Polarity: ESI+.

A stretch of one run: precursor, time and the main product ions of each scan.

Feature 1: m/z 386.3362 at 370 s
89.0597 : 12 | 131.0832 : 37 | 210.2604 : 12 | 225.0439 : 21 | 274.9301 : 15 | 282.2785 : 88 | 283.2774 : 19 | 296.1757 : 12 |
314.0387 : 12 | 343.3365 : 57 | 344.3386 : 15 | 354.0759 : 12 | 369.3141 : 13 | 386.3345 : 100

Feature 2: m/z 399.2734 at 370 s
80.0514 : 8 | 96.0632 : 5 | 125.0945 : 4 | 258.1071 : 5 | 265.0736 : 4 | 282.2763 : 13 | 311.9452 : 4 | 356.7177 : 4 |
368.0030 : 6 | 371.2201 : 4 | 381.2510 : 5 | 397.2927 : 5 | 397.3367 : 5 | 399.2715 : 100

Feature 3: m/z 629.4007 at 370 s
90.9766 : 9 | 187.0385 : 13 | 217.0698 : 10 | 243.1529 : 21 | 290.7331 : 12 | 318.9767 : 13 | 376.8933 : 17 | 377.2718 : 10 |
427.2156 : 10 | 464.9706 : 12 | 555.2416 : 9 | 626.0474 : 10 | 627.4174 : 10 | 629.4016 : 100

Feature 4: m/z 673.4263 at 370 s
89.0615 : 14 | 133.0825 : 11 | 155.1021 : 11 | 175.1132 : 8 | 177.1131 : 14 | 298.1707 : 10 | 388.2628 : 9 | 430.8242 : 10 |
634.9777 : 10 | 662.4392 : 12 | 670.4162 : 20 | 670.9551 : 19 | 671.4201 : 14 | 673.4193 : 100

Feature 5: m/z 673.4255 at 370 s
89.0587 : 18 | 111.0721 : 5 | 124.0845 : 6 | 133.0943 : 5 | 177.1077 : 6 | 221.1416 : 5 | 319.1190 : 5 | 510.9491 : 6 |
532.2717 : 6 | 662.4261 : 5 | 670.9519 : 23 | 671.4427 : 10 | 671.4988 : 11 | 673.4236 : 100

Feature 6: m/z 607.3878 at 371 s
133.0854 : 20 | 135.0999 : 9 | 144.0744 : 9 | 155.1514 : 6 | 177.1068 : 8 | 232.1413 : 10 | 296.1912 : 7 | 323.7320 : 7 |
427.3581 : 12 | 572.9203 : 7 | 588.6865 : 8 | 605.0445 : 7 | 605.4254 : 31 | 607.3834 : 100

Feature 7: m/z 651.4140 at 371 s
89.0561 : 10 | 117.0907 : 7 | 133.0901 : 6 | 143.0834 : 6 | 144.0734 : 6 | 241.1694 : 6 | 243.1551 : 8 | 387.2299 : 6 |
475.1881 : 8 | 510.2304 : 6 | 648.3995 : 7 | 648.9365 : 22 | 649.4444 : 46 | 651.4123 : 100

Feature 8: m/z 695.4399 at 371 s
133.0858 : 12 | 177.1120 : 7 | 221.1341 : 8 | 311.6956 : 6 | 338.2836 : 8 | 478.2415 : 7 | 564.8349 : 7 | 638.5488 : 7 |
684.9360 : 7 | 692.7629 : 6 | 692.9634 : 11 | 693.3938 : 7 | 693.4678 : 44 | 695.4354 : 100

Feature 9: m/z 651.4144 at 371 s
89.0598 : 9 | 117.0942 : 4 | 177.1077 : 8 | 221.1383 : 7 | 286.0382 : 4 | 371.1975 : 4 | 543.7318 : 4 | 553.3769 : 4 |
599.7983 : 4 | 648.4056 : 11 | 648.9420 : 10 | 649.4302 : 17 | 649.5750 : 4 | 651.4113 : 100

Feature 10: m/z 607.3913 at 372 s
99.1167 : 6 | 133.0876 : 8 | 183.2022 : 7 | 199.1304 : 7 | 208.1313 : 5 | 396.1804 : 4 | 409.3480 : 4 | 472.1320 : 4 |
519.8676 : 5 | 596.3782 : 7 | 597.3881 : 5 | 604.3714 : 8 | 605.4104 : 12 | 607.3853 : 100

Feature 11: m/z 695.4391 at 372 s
80.0566 : 6 | 89.0581 : 9 | 161.0114 : 6 | 221.1179 : 6 | 359.2645 : 6 | 435.0030 : 7 | 477.0434 : 8 | 677.4030 : 6 |
681.1673 : 7 | 684.4690 : 6 | 684.9876 : 7 | 692.9650 : 22 | 693.4641 : 26 | 695.4412 : 100

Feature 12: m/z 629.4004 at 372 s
91.0743 : 4 | 102.0671 : 5 | 114.9147 : 3 | 133.0869 : 9 | 136.9224 : 4 | 152.0764 : 4 | 177.1129 : 8 | 199.1208 : 5 |
232.1332 : 4 | 309.1893 : 7 | 626.4056 : 4 | 626.9005 : 12 | 627.4186 : 7 | 629.3969 : 100

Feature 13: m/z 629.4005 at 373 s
85.0997 : 3 | 89.0593 : 8 | 166.0827 : 3 | 199.1246 : 4 | 265.1644 : 6 | 275.1409 : 3 | 297.2198 : 3 | 334.2569 : 3 |
518.1579 : 3 | 564.0604 : 3 | 618.3981 : 4 | 626.4114 : 4 | 626.9133 : 9 | 629.3961 : 100

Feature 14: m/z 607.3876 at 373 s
83.0876 : 5 | 89.0599 : 9 | 111.1154 : 6 | 177.1107 : 11 | 221.1342 : 5 | 271.2656 : 4 | 315.2814 : 4 | 345.2438 : 5 |
567.3091 : 4 | 594.3486 : 7 | 604.3813 : 5 | 604.9208 : 6 | 605.4139 : 20 | 607.3859 : 100

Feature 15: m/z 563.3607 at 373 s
85.0992 : 2 | 89.0588 : 5 | 133.0836 : 10 | 177.1084 : 2 | 199.1200 : 3 | 210.1133 : 4 | 221.1390 : 6 | 243.1468 : 4 |
265.1684 : 3 | 525.3363 : 2 | 560.3561 : 7 | 560.8851 : 4 | 561.3779 : 11 | 563.3578 : 100

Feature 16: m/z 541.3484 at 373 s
89.0587 : 12 | 133.0859 : 11 | 144.0781 : 4 | 175.0968 : 8 | 176.0932 : 4 | 221.1419 : 4 | 271.2608 : 4 | 390.3105 : 8 |
421.3211 : 4 | 439.2542 : 5 | 476.7049 : 4 | 523.2769 : 4 | 539.3677 : 10 | 541.3469 : 100

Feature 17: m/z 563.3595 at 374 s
98.9834 : 2 | 102.0702 : 2 | 133.0841 : 6 | 155.0991 : 4 | 177.1131 : 3 | 199.1259 : 2 | 254.1493 : 2 | 271.2527 : 3 |
552.8713 : 3 | 560.3594 : 2 | 560.8404 : 4 | 560.9041 : 4 | 561.3647 : 3 | 563.3577 : 100

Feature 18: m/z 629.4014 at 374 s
85.1034 : 4 | 117.0889 : 4 | 133.0849 : 9 | 175.0881 : 3 | 177.1090 : 6 | 199.1239 : 6 | 219.1227 : 3 | 243.1532 : 5 |
265.1638 : 5 | 618.4124 : 4 | 626.4284 : 4 | 626.8979 : 10 | 627.4177 : 9 | 629.3962 : 100

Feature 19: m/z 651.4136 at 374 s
85.1005 : 5 | 89.0574 : 7 | 117.0895 : 4 | 133.0838 : 4 | 177.1146 : 4 | 199.1270 : 4 | 279.1888 : 4 | 287.1402 : 4 |
319.0807 : 4 | 648.3918 : 10 | 648.9357 : 5 | 649.4348 : 7 | 649.4766 : 4 | 651.4096 : 100

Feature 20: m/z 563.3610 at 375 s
85.1005 : 7 | 89.0577 : 8 | 99.1148 : 2 | 124.1295 : 2 | 133.0854 : 15 | 177.1125 : 4 | 210.1111 : 2 | 221.1400 : 5 |
254.1408 : 4 | 276.1543 : 3 | 560.4076 : 2 | 560.8547 : 4 | 561.3669 : 5 | 563.3586 : 100

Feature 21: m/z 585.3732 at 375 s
80.0613 : 2 | 89.0584 : 3 | 102.0643 : 3 | 124.0795 : 2 | 133.0818 : 4 | 177.1150 : 4 | 210.1174 : 2 | 221.1385 : 4 |
243.1451 : 3 | 574.3867 : 2 | 582.3568 : 3 | 582.9080 : 4 | 583.3914 : 3 | 585.3705 : 100

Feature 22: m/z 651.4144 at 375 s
85.0998 : 3 | 89.0581 : 8 | 99.1158 : 7 | 124.0797 : 5 | 133.0823 : 6 | 166.0907 : 4 | 177.1128 : 7 | 265.1591 : 3 |
269.1918 : 4 | 648.4002 : 6 | 648.8902 : 4 | 648.9448 : 5 | 649.4403 : 13 | 651.4106 : 100

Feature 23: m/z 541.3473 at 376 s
89.0578 : 3 | 99.1153 : 2 | 102.0678 : 3 | 131.0685 : 2 | 133.0845 : 7 | 146.1001 : 2 | 177.1124 : 4 | 207.0480 : 2 |
433.1986 : 2 | 530.8691 : 3 | 538.3473 : 4 | 538.8415 : 3 | 539.3585 : 4 | 541.3451 : 100

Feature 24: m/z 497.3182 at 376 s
89.0542 : 5 | 114.0507 : 4 | 133.0870 : 4 | 134.0873 : 3 | 177.1109 : 7 | 188.1036 : 4 | 199.1236 : 4 | 282.2780 : 3 |
446.4264 : 4 | 486.8264 : 4 | 494.3070 : 4 | 494.8113 : 14 | 495.3183 : 5 | 497.3195 : 100

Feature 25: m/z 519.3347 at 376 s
89.0587 : 7 | 113.1345 : 4 | 133.0861 : 8 | 177.1130 : 9 | 178.1207 : 2 | 221.1375 : 5 | 349.1794 : 3 | 428.7469 : 3 |
457.2523 : 3 | 472.2173 : 3 | 498.9678 : 2 | 516.8295 : 12 | 517.3336 : 11 | 519.3300 : 100

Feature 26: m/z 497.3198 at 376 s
89.0604 : 9 | 124.0822 : 4 | 133.0841 : 5 | 155.0978 : 3 | 177.1101 : 2 | 254.1418 : 4 | 482.2823 : 2 | 486.3229 : 3 |
486.8330 : 5 | 494.3116 : 5 | 494.8102 : 4 | 495.3179 : 5 | 495.3670 : 2 | 497.3188 : 100

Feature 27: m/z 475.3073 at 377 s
85.1002 : 6 | 89.0568 : 13 | 99.1179 : 9 | 133.0827 : 18 | 155.0948 : 6 | 166.0936 : 10 | 177.1237 : 5 | 197.1049 : 6 |
313.8687 : 6 | 392.3536 : 5 | 420.7964 : 5 | 472.7963 : 9 | 473.3451 : 16 | 475.3063 : 100

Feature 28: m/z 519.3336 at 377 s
89.0587 : 3 | 99.1191 : 2 | 111.0722 : 2 | 133.0847 : 7 | 155.0994 : 4 | 166.0889 : 2 | 168.1099 : 2 | 177.1127 : 4 |
221.1372 : 3 | 417.2455 : 2 | 516.3231 : 7 | 517.3370 : 3 | 517.3737 : 10 | 519.3327 : 100

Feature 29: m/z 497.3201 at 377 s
89.0605 : 9 | 133.0854 : 9 | 155.0944 : 4 | 177.1121 : 7 | 195.1188 : 2 | 200.1194 : 2 | 226.9594 : 2 | 247.1706 : 2 |
251.0758 : 4 | 363.1895 : 2 | 484.1480 : 2 | 494.3077 : 13 | 494.8186 : 6 | 497.3206 : 100

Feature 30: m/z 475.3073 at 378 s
89.0577 : 11 | 133.0849 : 8 | 146.0933 : 4 | 164.1002 : 7 | 177.1113 : 13 | 199.1316 : 5 | 218.1312 : 4 | 416.2054 : 5 |
468.7752 : 4 | 472.2954 : 7 | 472.7905 : 8 | 473.3054 : 9 | 473.3493 : 7 | 475.3044 : 100

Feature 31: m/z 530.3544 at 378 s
89.0577 : 64 | 99.1127 : 58 | 133.0873 : 94 | 188.1053 : 87 | 221.1366 : 49 | 250.1987 : 50 | 254.1399 : 88 | 276.1541 : 59 |
279.7036 : 56 | 437.2577 : 45 | 505.8050 : 100 | 506.2995 : 81 | 512.2683 : 54 | 527.8183 : 88

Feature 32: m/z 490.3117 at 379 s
85.0998 : 4 | 89.0585 : 7 | 133.0845 : 3 | 144.0713 : 4 | 175.0976 : 4 | 177.1099 : 4 | 232.1307 : 5 | 453.2812 : 4 |
487.3058 : 10 | 487.3696 : 13 | 487.8038 : 6 | 488.3031 : 4 | 488.3661 : 11 | 490.3104 : 100

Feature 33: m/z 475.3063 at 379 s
89.0584 : 21 | 111.0725 : 4 | 115.0762 : 3 | 133.0850 : 14 | 146.0941 : 4 | 177.1104 : 10 | 188.1008 : 4 | 237.0336 : 4 |
375.2044 : 3 | 464.3170 : 5 | 472.2955 : 8 | 472.8026 : 8 | 473.3423 : 30 | 475.3014 : 100

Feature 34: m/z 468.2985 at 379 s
89.0590 : 7 | 124.0831 : 8 | 148.0550 : 5 | 155.0953 : 5 | 168.1069 : 5 | 221.1414 : 5 | 233.0708 : 5 | 276.1404 : 5 |
457.2923 : 7 | 465.2943 : 7 | 465.3195 : 8 | 465.7885 : 15 | 466.2903 : 7 | 468.3006 : 100

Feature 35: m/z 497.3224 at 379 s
89.0582 : 4 | 104.1099 : 4 | 133.0845 : 4 | 146.0958 : 9 | 177.1114 : 11 | 188.1004 : 6 | 221.1470 : 5 | 289.1713 : 5 |
327.1990 : 5 | 476.2892 : 7 | 494.3060 : 10 | 494.8088 : 5 | 495.3200 : 9 | 497.3177 : 100

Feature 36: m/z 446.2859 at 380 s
89.0582 : 4 | 102.0660 : 3 | 113.1299 : 2 | 133.0869 : 6 | 155.1024 : 4 | 177.1091 : 4 | 277.0987 : 3 | 434.3409 : 2 |
435.2897 : 2 | 443.2783 : 4 | 443.3293 : 7 | 443.7723 : 4 | 444.3367 : 7 | 446.2846 : 100

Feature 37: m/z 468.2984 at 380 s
89.0634 : 3 | 133.0814 : 12 | 177.1128 : 9 | 188.1046 : 3 | 207.0569 : 3 | 210.1188 : 4 | 243.1198 : 3 | 384.2628 : 3 |
457.2975 : 4 | 458.3057 : 3 | 465.4135 : 3 | 465.7916 : 9 | 465.8297 : 6 | 468.2964 : 100

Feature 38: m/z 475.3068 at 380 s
89.0575 : 9 | 133.0853 : 5 | 155.1027 : 4 | 177.1123 : 4 | 199.1275 : 5 | 232.1331 : 3 | 277.0900 : 4 | 373.2171 : 4 |
454.2638 : 6 | 472.2926 : 4 | 472.7892 : 6 | 473.3429 : 39 | 473.7819 : 3 | 475.3050 : 100

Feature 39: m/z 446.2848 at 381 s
83.0494 : 3 | 133.0844 : 4 | 166.0887 : 2 | 177.1153 : 6 | 196.0858 : 3 | 223.0794 : 2 | 229.0369 : 2 | 352.1928 : 2 |
430.9120 : 2 | 443.2758 : 2 | 443.3343 : 22 | 444.2760 : 4 | 444.3349 : 16 | 446.2869 : 100

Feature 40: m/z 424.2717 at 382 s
85.0998 : 3 | 89.0562 : 6 | 124.0799 : 3 | 155.0945 : 4 | 178.1170 : 3 | 190.1190 : 3 | 199.1297 : 5 | 201.0187 : 4 |
219.0219 : 3 | 257.0197 : 3 | 354.1912 : 3 | 376.1836 : 3 | 421.7668 : 12 | 424.2743 : 100

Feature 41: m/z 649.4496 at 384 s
649.4496 : 100

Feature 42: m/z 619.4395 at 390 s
245.9360 : 2 | 247.9307 : 2 | 267.9405 : 1 | 274.9346 : 1 | 287.9461 : 2 | 331.9505 : 2 | 351.9581 : 1 | 393.9678 : 3 |
413.9756 : 2 | 475.9932 : 3 | 477.9887 : 4 | 540.0045 : 7 | 558.0157 : 3 | 619.4390 : 100

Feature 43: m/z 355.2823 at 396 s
129.9172 : 1 | 135.0869 : 1 | 174.0707 : 1 | 202.9990 : 1 | 256.9299 : 1 | 267.2444 : 1 | 309.3147 : 1 | 310.3551 : 1 |
313.2921 : 1 | 331.3017 : 2 | 353.3508 : 15 | 353.4098 : 1 | 355.2809 : 100

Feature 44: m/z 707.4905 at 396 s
707.3718 : 1 | 707.4918 : 100

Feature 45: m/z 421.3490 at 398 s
85.1050 : 6 | 89.0588 : 25 | 133.0855 : 31 | 141.1598 : 4 | 151.1003 : 4 | 177.1096 : 11 | 178.1108 : 4 | 195.1244 : 5 |
239.1054 : 8 | 239.1483 : 100 | 240.1477 : 9 | 241.1611 : 6 | 295.2222 : 4 | 419.3038 : 6

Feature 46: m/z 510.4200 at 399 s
89.0578 : 47 | 90.0606 : 10 | 113.1311 : 9 | 117.0923 : 10 | 133.0852 : 78 | 177.1127 : 33 | 183.2125 : 11 | 221.1384 : 13 |
239.1503 : 15 | 327.2021 : 100 | 328.2026 : 9 | 329.2085 : 9 | 475.3038 : 11 | 510.4230 : 26

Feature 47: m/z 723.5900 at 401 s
125.0959 : 5 | 227.1282 : 3 | 321.1285 : 3 | 355.2801 : 100 | 356.2839 : 41 | 357.2816 : 3 | 391.2914 : 7 | 407.2604 : 4 |
425.2470 : 3 | 560.8565 : 3 | 644.4017 : 3 | 654.2388 : 3 | 721.5026 : 14 | 721.9744 : 3

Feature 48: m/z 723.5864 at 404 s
322.8136 : 2 | 353.3546 : 2 | 355.2821 : 100 | 356.2890 : 14 | 388.3150 : 2 | 391.2916 : 9 | 594.2872 : 2 | 664.6278 : 2 |
705.4541 : 2 | 721.5026 : 10 | 721.5520 : 3

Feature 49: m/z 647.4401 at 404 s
183.1212 : 8 | 207.1761 : 6 | 270.3228 : 9 | 281.1289 : 11 | 391.2539 : 6 | 391.2906 : 17 | 425.2668 : 14 | 481.2217 : 9 |
509.1125 : 7 | 543.3686 : 8 | 546.8018 : 6 | 569.0744 : 9 | 644.0162 : 11 | 647.4321 : 100

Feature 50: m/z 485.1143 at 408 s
86.1035 : 10 | 89.0611 : 13 | 177.1098 : 7 | 223.0447 : 8 | 233.1008 : 8 | 276.9965 : 9 | 291.1774 : 13 | 349.1986 : 8 |
397.7043 : 9 | 407.2623 : 8 | 465.2197 : 10 | 482.8253 : 18 | 483.3447 : 12 | 485.1133 : 100

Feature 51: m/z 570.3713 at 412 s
131.0884 : 5 | 167.0740 : 8 | 177.1089 : 11 | 228.0911 : 7 | 259.1697 : 9 | 272.2271 : 6 | 279.0464 : 6 | 357.2456 : 5 |
369.2375 : 5 | 459.4470 : 7 | 496.3015 : 5 | 541.2070 : 5 | 555.1251 : 6 | 570.3683 : 100

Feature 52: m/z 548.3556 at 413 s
155.0999 : 15 | 163.1112 : 7 | 171.9730 : 6 | 177.1106 : 7 | 221.1436 : 6 | 381.0659 : 7 | 439.7479 : 7 | 509.3160 : 8 |
523.3218 : 11 | 545.3301 : 8 | 545.3998 : 32 | 546.3583 : 13 | 546.3943 : 26 | 548.3527 : 100

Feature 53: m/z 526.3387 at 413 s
97.0459 : 10 | 133.0888 : 9 | 141.0919 : 14 | 155.0992 : 11 | 189.1170 : 8 | 199.1217 : 11 | 249.1866 : 10 | 270.3091 : 11 |
284.8984 : 10 | 310.3081 : 10 | 320.1774 : 9 | 341.3070 : 10 | 473.2887 : 12 | 526.3413 : 100

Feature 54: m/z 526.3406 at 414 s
81.0686 : 5 | 133.0894 : 6 | 156.1016 : 6 | 177.1092 : 5 | 205.0309 : 5 | 206.9372 : 5 | 273.1194 : 4 | 310.3137 : 7 |
340.0785 : 5 | 392.4396 : 6 | 515.8589 : 7 | 523.8498 : 6 | 524.3400 : 7 | 526.3426 : 100

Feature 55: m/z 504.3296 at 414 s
84.0505 : 7 | 133.0849 : 7 | 177.1068 : 18 | 189.1075 : 6 | 281.1882 : 6 | 296.2923 : 6 | 307.9304 : 6 | 395.3633 : 7 |
461.3483 : 6 | 501.2968 : 8 | 501.3700 : 23 | 501.8178 : 10 | 502.3462 : 7 | 504.3251 : 100

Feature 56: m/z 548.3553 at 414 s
240.9644 : 7 | 243.0867 : 9 | 274.9443 : 7 | 324.3311 : 7 | 334.9306 : 8 | 366.2165 : 8 | 415.0070 : 7 | 483.6932 : 11 |
493.2481 : 6 | 502.0114 : 7 | 545.3599 : 12 | 545.3914 : 14 | 546.4117 : 9 | 548.3569 : 100

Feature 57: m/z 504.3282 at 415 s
97.0994 : 5 | 117.0893 : 4 | 124.0736 : 4 | 133.0835 : 6 | 157.1073 : 5 | 188.1009 : 5 | 205.1964 : 5 | 258.1287 : 4 |
438.7309 : 4 | 466.2998 : 5 | 501.3719 : 12 | 502.3329 : 7 | 502.3677 : 7 | 504.3257 : 100

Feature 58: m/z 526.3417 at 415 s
90.0601 : 5 | 161.0556 : 5 | 165.0311 : 5 | 198.9753 : 5 | 219.1315 : 5 | 258.8144 : 4 | 270.1415 : 4 | 310.3132 : 5 |
377.2090 : 5 | 419.1540 : 5 | 482.3683 : 5 | 523.8336 : 5 | 524.3520 : 6 | 526.3385 : 100

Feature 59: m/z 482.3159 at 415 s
89.0580 : 6 | 102.0668 : 8 | 127.0410 : 5 | 133.0839 : 7 | 143.0475 : 7 | 166.0872 : 6 | 203.1472 : 6 | 205.9391 : 5 |
239.1760 : 6 | 311.1999 : 6 | 352.6876 : 7 | 454.0772 : 7 | 471.8229 : 6 | 482.3130 : 100

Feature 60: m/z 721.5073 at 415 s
79.0526 : 5 | 89.0550 : 7 | 163.0211 : 6 | 176.9817 : 7 | 184.0719 : 7 | 233.2322 : 5 | 276.9766 : 6 | 377.1276 : 7 |
395.2233 : 5 | 442.2372 : 5 | 467.2766 : 7 | 680.2510 : 6 | 719.4434 : 11 | 721.5054 : 100

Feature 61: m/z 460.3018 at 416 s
85.0998 : 10 | 133.0876 : 17 | 166.0960 : 10 | 177.1151 : 10 | 192.1380 : 9 | 197.2344 : 9 | 235.1619 : 11 | 397.9940 : 11 |
416.9938 : 9 | 441.1664 : 11 | 443.3451 : 10 | 457.3496 : 21 | 458.2830 : 10 | 460.2993 : 100

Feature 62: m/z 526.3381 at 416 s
97.0991 : 11 | 133.0865 : 17 | 166.0930 : 10 | 189.0979 : 9 | 219.1664 : 8 | 227.1010 : 13 | 254.1526 : 9 | 267.1709 : 8 |
308.8366 : 11 | 320.2475 : 10 | 379.2101 : 9 | 449.8178 : 12 | 515.3515 : 9 | 526.3419 : 100

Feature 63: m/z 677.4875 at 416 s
123.1189 : 6 | 227.1749 : 7 | 288.0599 : 5 | 299.0772 : 7 | 345.2234 : 5 | 361.9060 : 5 | 421.3624 : 5 | 473.3242 : 7 |
509.7818 : 7 | 525.4611 : 5 | 674.3909 : 8 | 675.4365 : 9 | 675.7383 : 9 | 677.4828 : 100

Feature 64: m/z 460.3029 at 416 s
81.0300 : 2 | 82.9480 : 2 | 129.0947 : 2 | 164.1093 : 2 | 199.1189 : 4 | 245.1459 : 2 | 289.1577 : 3 | 301.6759 : 2 |
415.3823 : 2 | 457.3467 : 6 | 457.7943 : 3 | 458.2969 : 2 | 458.3593 : 2 | 460.3029 : 100

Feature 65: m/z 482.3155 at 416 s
133.0847 : 5 | 136.9179 : 4 | 144.0762 : 4 | 155.0998 : 5 | 188.1096 : 6 | 284.1760 : 4 | 352.2361 : 4 | 450.1121 : 4 |
461.3536 : 4 | 463.2584 : 5 | 471.3267 : 6 | 479.8140 : 7 | 480.3661 : 5 | 482.3149 : 100

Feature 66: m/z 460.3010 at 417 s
85.0986 : 3 | 89.0584 : 4 | 133.0854 : 5 | 134.0901 : 2 | 153.0937 : 2 | 155.0976 : 3 | 177.1125 : 3 | 201.1262 : 2 |
265.1709 : 2 | 276.1576 : 2 | 351.2017 : 3 | 449.3124 : 2 | 457.3460 : 4 | 460.3010 : 100

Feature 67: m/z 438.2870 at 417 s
89.0583 : 7 | 133.0795 : 5 | 177.1135 : 9 | 199.1252 : 3 | 210.1109 : 4 | 243.1486 : 4 | 252.0820 : 5 | 365.3263 : 4 |
373.2636 : 4 | 381.3611 : 4 | 406.3983 : 4 | 435.2821 : 5 | 435.3464 : 5 | 438.2883 : 100

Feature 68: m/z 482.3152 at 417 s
89.0629 : 9 | 133.0870 : 12 | 159.1125 : 6 | 177.1118 : 10 | 190.1192 : 8 | 216.9624 : 5 | 245.1441 : 5 | 254.1329 : 6 |
259.1169 : 6 | 313.2721 : 6 | 346.2058 : 9 | 421.3412 : 6 | 433.0306 : 8 | 482.3125 : 100

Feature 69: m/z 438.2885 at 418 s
80.0506 : 3 | 89.0604 : 3 | 133.0830 : 2 | 155.1017 : 3 | 174.0738 : 2 | 207.0658 : 2 | 221.1381 : 2 | 254.1421 : 3 |
404.0757 : 2 | 435.3620 : 3 | 435.7620 : 2 | 435.8001 : 2 | 436.2053 : 3 | 438.2889 : 100

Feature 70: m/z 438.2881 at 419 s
89.0607 : 3 | 127.1469 : 4 | 157.0994 : 4 | 164.0600 : 3 | 164.1051 : 3 | 177.1109 : 7 | 210.0869 : 3 | 245.9435 : 3 |
307.2629 : 3 | 317.1177 : 3 | 426.4765 : 3 | 435.3491 : 10 | 435.7751 : 5 | 438.2893 : 100

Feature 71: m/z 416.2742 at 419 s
102.0688 : 10 | 124.0825 : 9 | 124.9949 : 9 | 125.0603 : 13 | 129.0856 : 8 | 131.0862 : 7 | 133.0849 : 11 | 137.1295 : 7 |
313.2005 : 9 | 371.3694 : 8 | 413.2703 : 7 | 413.3175 : 11 | 413.7748 : 38 | 416.2754 : 100

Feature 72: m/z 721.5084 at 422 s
721.3970 : 1 | 721.5089 : 100 | 721.7010 : 1

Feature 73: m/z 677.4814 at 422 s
677.4813 : 100

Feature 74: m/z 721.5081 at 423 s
391.2887 : 1 | 721.5079 : 100

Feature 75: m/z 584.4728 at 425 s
89.0611 : 38 | 133.0831 : 27 | 208.1144 : 10 | 327.2034 : 11 | 373.3311 : 13 | 438.2336 : 10 | 475.9887 : 13 | 481.4076 : 11 |
523.4172 : 12 | 567.4448 : 94 | 568.4444 : 19 | 569.4346 : 11 | 581.4191 : 12 | 584.4779 : 100

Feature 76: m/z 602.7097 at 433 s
89.0607 : 21 | 111.1116 : 9 | 188.0986 : 14 | 232.1277 : 9 | 251.1596 : 9 | 332.3240 : 8 | 339.8884 : 10 | 344.2531 : 9 |
507.1697 : 9 | 520.6238 : 11 | 556.4213 : 8 | 569.9404 : 9 | 601.0501 : 15 | 602.7067 : 100

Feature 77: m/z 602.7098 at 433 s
89.0578 : 8 | 102.0675 : 4 | 117.0914 : 4 | 133.0846 : 5 | 189.1330 : 4 | 210.1134 : 4 | 316.8590 : 5 | 548.6938 : 4 |
570.5590 : 4 | 595.7312 : 4 | 596.0617 : 4 | 600.7192 : 4 | 601.0482 : 11 | 602.7060 : 100

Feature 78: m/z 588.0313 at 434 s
133.0838 : 17 | 141.1627 : 7 | 155.0958 : 8 | 155.1790 : 7 | 161.0928 : 7 | 166.0895 : 7 | 298.1654 : 7 | 300.7339 : 9 |
476.3367 : 7 | 526.7396 : 7 | 558.0217 : 13 | 581.7258 : 7 | 586.0463 : 7 | 588.0323 : 100

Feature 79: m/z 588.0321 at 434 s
87.0421 : 4 | 124.0840 : 4 | 133.0840 : 4 | 167.0970 : 4 | 177.1089 : 5 | 221.1319 : 4 | 257.8154 : 8 | 491.2776 : 4 |
558.0230 : 6 | 584.3887 : 7 | 585.3708 : 4 | 586.0435 : 25 | 586.3851 : 19 | 588.0333 : 100

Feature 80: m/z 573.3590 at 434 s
102.0659 : 6 | 155.0955 : 6 | 182.0554 : 6 | 188.1063 : 9 | 221.1365 : 6 | 298.1766 : 5 | 453.3577 : 6 | 521.5201 : 6 |
528.1254 : 7 | 554.3104 : 6 | 569.3065 : 6 | 571.6946 : 9 | 571.7361 : 8 | 573.3583 : 100

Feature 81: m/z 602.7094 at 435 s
117.0839 : 16 | 177.1164 : 17 | 188.1079 : 13 | 210.1180 : 14 | 215.1392 : 13 | 243.1175 : 17 | 243.1441 : 16 | 244.1172 : 13 |
282.2791 : 12 | 298.1638 : 15 | 324.8917 : 15 | 579.3388 : 15 | 601.0562 : 18 | 602.7112 : 100

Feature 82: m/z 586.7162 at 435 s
89.0598 : 57 | 117.0908 : 100 | 190.1155 : 92 | 199.1159 : 65 | 246.9204 : 69 | 300.2246 : 59 | 306.1647 : 63 | 311.7469 : 55 |
400.2784 : 59 | 551.3148 : 59 | 558.0284 : 90 | 579.0518 : 65 | 584.4013 : 100 | 584.8898 : 94

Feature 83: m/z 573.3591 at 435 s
81.0682 : 3 | 89.0608 : 9 | 144.0719 : 2 | 146.0898 : 2 | 155.1001 : 3 | 177.1015 : 3 | 188.1002 : 3 | 210.1207 : 3 |
333.1832 : 3 | 464.7887 : 3 | 566.0228 : 5 | 571.3503 : 4 | 571.6968 : 5 | 573.3545 : 100

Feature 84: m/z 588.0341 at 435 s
133.0861 : 7 | 166.0854 : 5 | 174.0730 : 6 | 210.0842 : 6 | 210.1158 : 6 | 265.1454 : 7 | 292.9972 : 7 | 467.8399 : 6 |
537.2583 : 6 | 558.0184 : 7 | 566.8589 : 8 | 586.0346 : 8 | 586.3900 : 7 | 588.0309 : 100

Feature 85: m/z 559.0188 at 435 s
89.0606 : 6 | 124.0789 : 7 | 133.0869 : 14 | 199.1259 : 9 | 210.1128 : 11 | 221.1165 : 6 | 221.1604 : 7 | 385.2637 : 6 |
467.2344 : 6 | 545.4529 : 8 | 551.6866 : 7 | 557.0172 : 7 | 557.3558 : 15 | 559.0171 : 100

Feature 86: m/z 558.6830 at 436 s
89.0580 : 6 | 127.1508 : 3 | 166.0891 : 5 | 177.1116 : 7 | 210.1199 : 7 | 232.1253 : 3 | 277.0933 : 3 | 295.8652 : 3 |
544.8641 : 3 | 545.0994 : 3 | 556.4604 : 3 | 556.6760 : 3 | 557.0092 : 3 | 558.6792 : 100

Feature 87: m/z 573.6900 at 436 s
133.0847 : 9 | 177.1152 : 12 | 199.1335 : 7 | 201.1628 : 7 | 210.1172 : 7 | 211.1482 : 6 | 221.1176 : 5 | 251.8168 : 7 |
300.7239 : 6 | 322.2370 : 6 | 500.1456 : 6 | 555.8900 : 5 | 571.7026 : 13 | 573.6945 : 100

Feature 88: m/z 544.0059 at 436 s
89.0566 : 10 | 90.0635 : 7 | 163.0249 : 7 | 166.1097 : 11 | 210.1198 : 8 | 237.1446 : 8 | 271.1697 : 8 | 315.0497 : 7 |
432.2985 : 8 | 483.5229 : 7 | 541.3644 : 9 | 541.9978 : 13 | 542.3400 : 7 | 544.0059 : 100

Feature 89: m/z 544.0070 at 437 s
124.0794 : 4 | 133.0880 : 3 | 177.1114 : 3 | 188.1023 : 9 | 210.1124 : 3 | 316.2390 : 3 | 339.1729 : 3 | 355.2453 : 3 |
441.3288 : 3 | 537.0112 : 3 | 540.8534 : 3 | 541.3951 : 3 | 542.3872 : 5 | 544.0055 : 100

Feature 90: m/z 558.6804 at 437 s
89.0593 : 8 | 167.1056 : 6 | 188.1046 : 10 | 199.1260 : 5 | 207.7883 : 5 | 278.2131 : 6 | 284.1377 : 7 | 367.8661 : 5 |
483.2765 : 5 | 551.3445 : 9 | 553.9113 : 5 | 556.6741 : 5 | 557.0023 : 15 | 558.6812 : 100

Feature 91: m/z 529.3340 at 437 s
80.0483 : 6 | 133.0857 : 9 | 144.0853 : 4 | 166.0897 : 5 | 210.1124 : 5 | 221.1196 : 6 | 223.1316 : 4 | 289.1674 : 5 |
432.7477 : 4 | 495.2079 : 4 | 495.3706 : 5 | 527.3146 : 9 | 527.6641 : 4 | 529.3298 : 100
